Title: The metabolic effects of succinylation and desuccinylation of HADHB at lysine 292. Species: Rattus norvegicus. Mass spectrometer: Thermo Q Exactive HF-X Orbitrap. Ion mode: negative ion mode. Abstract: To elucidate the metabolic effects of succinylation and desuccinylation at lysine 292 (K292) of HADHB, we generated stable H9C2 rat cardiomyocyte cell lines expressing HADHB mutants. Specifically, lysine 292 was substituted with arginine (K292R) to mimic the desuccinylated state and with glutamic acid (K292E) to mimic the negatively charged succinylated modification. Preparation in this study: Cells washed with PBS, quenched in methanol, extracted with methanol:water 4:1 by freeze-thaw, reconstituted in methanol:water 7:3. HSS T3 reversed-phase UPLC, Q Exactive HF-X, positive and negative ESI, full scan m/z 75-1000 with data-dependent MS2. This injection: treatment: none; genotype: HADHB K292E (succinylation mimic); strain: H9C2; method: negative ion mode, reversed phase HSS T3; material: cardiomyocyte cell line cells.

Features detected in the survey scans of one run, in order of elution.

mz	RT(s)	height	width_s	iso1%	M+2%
769.5008	419	2.6e6	5	59	-
166.0169	419	2.4e6	7	-	-
433.1905	419	2.2e6	4	-	-
759.5172	419	2.0e6	8	-	-
351.1846	419	2.0e6	7	-	-
390.2677	419	1.9e6	13	30	-
762.5149	419	1.8e6	4	-	-
474.3606	419	1.8e6	8	-	-
698.5161	419	1.8e6	5	-	-
133.0129	419	1.7e6	11	-	-
348.2200	419	1.7e6	9	-	-
335.2167	419	1.7e6	3	-	-
734.5130	419	1.6e6	4	-	-
341.2696	419	1.6e6	4	-	-
458.2942	419	1.5e6	3	-	-
112.9982	419	1.4e6	4	-	-
788.5237	419	1.3e6	5	-	-
343.2271	419	1.3e6	4	-	-
418.2979	419	1.3e6	8	-	-
477.2161	419	1.2e6	3	-	-
80.9637	419	1.2e6	3	-	-
455.2404	419	1.2e6	6	-	-
688.4876	419	1.1e6	5	-	-
886.5551	419	1.1e6	7	-	-
369.1964	419	1.0e6	5	-	-
857.5190	419	1.0e6	23	-	-
411.1504	419	1.0e6	7	-	-
381.2956	419	9.8e5	5	-	-
333.1187	419	9.4e5	7	-	-
432.3109	419	9.2e5	5	-	-
119.9748	419	9.2e5	10	-	-
823.5453	419	9.1e5	6	-	-
446.3309	419	9.0e5	10	-	-
529.0264	419	8.9e5	8	-	-
469.2918	419	8.8e5	7	-	-
291.1968	419	8.8e5	10	-	-
126.9037	419	8.8e5	10	-	-
283.1912	419	8.4e5	11	-	-
144.9906	419	8.4e5	52	-	-
552.2724	419	8.1e5	11	-	-
237.0915	419	8.0e5	6	-	-
355.2841	419	8.0e5	15	-	-
536.2580	419	7.4e5	7	-	-
281.2119	419	7.3e5	23	-	-
469.2554	419	7.3e5	9	-	-
342.2463	419	7.1e5	3	-	-
799.5486	419	7.1e5	7	-	-
795.5223	420	4.2e6	6	51	51
314.2518	420	3.0e6	13	-	-
432.2781	420	2.7e6	7	-	-
174.0143	420	2.6e6	8	-	-
379.2961	420	2.5e6	4	-	-
528.2697	420	2.1e6	10	-	-
527.0271	420	1.8e6	28	-	-
191.0186	420	1.6e6	7	-	-
531.2739	420	1.6e6	7	-	-
109.9819	420	1.3e6	5	-	-
136.9633	420	1.0e6	16	-	-
357.0772	420	1.0e6	20	-	-
307.1581	420	9.1e5	9	-	-
865.4998	420	8.7e5	4	-	-
465.1359	420	8.4e5	6	-	-
337.2748	420	7.8e5	8	-	-
554.2841	420	7.6e5	10	-	-
122.9747	420	7.5e5	14	-	-
100.0030	420	7.4e5	16	-	-
98.9480	420	6.9e5	7	-	-
317.1783	420	6.8e5	8	-	-
271.1923	420	5.4e5	7	-	-
174.0218	420	4.7e5	7	-	-
235.1692	421	4.6e6	5	-	-
372.3025	421	4.5e6	4	22	40
94.9798	421	3.9e6	10	-	-
132.8993	421	3.8e6	11	-	-
107.9846	421	3.3e6	8	-	-
156.9435	421	3.2e6	16	-	-
331.2048	421	2.8e6	7	-	-
465.2981	421	2.2e6	8	-	-
507.2730	421	2.1e6	7	-	-
466.2951	421	1.9e6	7	-	-
115.0026	421	1.9e6	23	-	-
305.1769	421	1.8e6	9	-	-
329.2689	421	1.7e6	4	-	-
407.2564	421	1.7e6	8	-	-
350.8964	421	1.6e6	37	-	-
360.2196	421	1.4e6	14	-	-
482.3052	421	1.3e6	13	45	-
188.9509	421	1.2e6	12	-	-
80.9640	421	1.2e6	3	-	-
102.0186	421	1.2e6	29	-	-
444.3140	421	1.1e6	7	-	-
287.2221	421	1.1e6	23	-	-
413.2198	421	1.0e6	4	-	-
105.0182	421	9.8e5	25	-	-
356.2634	421	9.2e5	10	-	-
251.1110	421	9.0e5	9	-	-
137.9856	421	8.4e5	3	-	-
139.9434	421	8.3e5	18	-	-
585.3049	421	7.9e5	6	-	-
377.2005	421	7.8e5	14	-	-
138.8890	421	7.5e5	8	-	-
77.7913	421	7.0e5	5	-	-
406.2550	421	6.0e5	9	-	-
77.7935	421	5.9e5	13	-	-
85.0113	421	5.5e5	6	-	-
339.1999	421	5.5e5	4	-	-
85.0032	421	5.5e5	10	-	-
687.4802	421	5.2e5	5	-	-
433.1415	421	3.7e6	4	30	-
243.1951	421	3.1e6	6	19	-
137.8909	421	3.1e6	10	-	-
129.0184	421	2.6e6	30	-	-
180.9889	421	1.8e6	66	-	-
103.0025	421	1.7e6	20	-	-
363.2210	421	1.7e6	15	-	-
352.8939	421	9.2e5	26	-	-
386.2358	421	8.9e5	4	-	-
147.0291	421	7.9e5	9	-	-
183.0119	421	7.4e5	14	-	-
558.2984	421	7.1e5	3	-	-
301.1112	421	7.1e5	13	-	-
435.0022	421	5.7e5	12	-	-
197.0196	422	7.5e5	11	-	-
351.2195	422	6.7e5	10	-	-
93.0003	422	5.5e5	6	-	-
225.0617	423	4.2e6	4	-	-
423.0727	423	3.1e6	4	39	51
205.1597	423	1.7e6	5	-	-
259.1910	423	1.3e6	4	-	-
437.2637	423	1.2e6	7	-	-
150.0075	423	1.2e6	5	-	-
387.0969	423	1.2e6	3	-	-
151.0051	423	9.9e5	4	-	-
448.9950	423	9.4e5	9	-	-
601.0529	423	7.9e5	4	-	-
97.0397	423	4.9e5	3	-	-
140.9930	423	4.7e5	4	-	-
495.2716	423	4.6e5	13	-	-
244.9843	424	3.8e6	82	-	-
433.0730	424	1.1e6	9	-	-
528.0285	424	9.1e5	15	-	-
371.0640	424	7.8e5	8	-	-
391.2171	424	5.6e5	5	-	-
139.0023	424	4.2e5	7	-	-
344.9780	424	2.8e6	53	-	-
280.9830	424	2.2e6	62	-	-
285.1162	424	1.5e6	13	-	-
509.0189	424	1.4e6	29	-	-
311.2025	424	1.2e6	3	-	-
194.9876	424	1.1e6	17	-	-
201.9564	424	8.8e5	9	-	-
182.0088	424	4.8e5	14	-	-
309.2054	424	4.7e5	6	-	-
135.9697	425	2.1e6	23	-	-
183.0039	425	1.9e6	31	-	-
160.9365	425	1.8e6	16	-	-
381.1403	425	8.9e5	6	-	-
336.1307	425	7.3e5	7	-	-
557.2872	425	6.8e5	10	-	-
561.0346	425	5.6e5	10	-	-
319.1602	425	4.9e5	4	-	-
141.9228	425	4.2e5	6	-	-
446.9955	426	1.5e6	11	-	-
415.0338	426	1.3e6	13	-	-
253.1806	426	5.9e5	5	-	-
388.1544	426	5.2e5	7	-	-
399.1491	426	4.7e5	4	-	-
337.1427	427	4.4e6	3	-	-
263.1646	427	3.9e6	5	-	-
411.0384	427	3.0e6	13	18	106
449.0557	427	2.0e6	10	42	-
339.1394	427	1.2e6	4	-	-
477.3406	427	1.1e6	3	-	-
445.0005	427	1.0e6	12	-	-
382.9038	427	8.3e5	9	-	-
323.1694	427	6.3e5	7	-	-
83.0239	427	4.8e6	3	-	-
384.9027	427	7.7e5	8	-	-
404.9507	427	7.1e5	4	-	-
372.9874	427	7.1e5	6	-	-
408.9463	427	7.0e5	6	-	-
249.1852	427	6.8e5	4	-	-
282.9944	427	6.7e5	6	-	-
510.0192	427	6.6e5	13	-	-
432.0312	427	6.3e5	6	-	-
465.3389	427	5.4e5	6	-	-
725.5351	427	4.6e5	5	-	-
297.2049	427	4.6e5	5	-	-
84.0081	428	3.9e6	6	-	-
353.1618	428	1.9e6	3	-	-
377.0792	428	1.7e6	16	21	107
443.2941	428	1.4e6	13	-	-
307.1212	428	1.1e6	7	-	-
406.9481	428	1.0e6	5	-	-
367.1547	428	5.2e5	7	-	-
370.9903	428	4.6e5	4	-	-
599.0725	428	4.5e5	6	-	-
309.1186	428	4.1e5	4	-	-
271.2091	429	3.0e6	7	18	-
413.1388	429	1.5e6	8	-	-
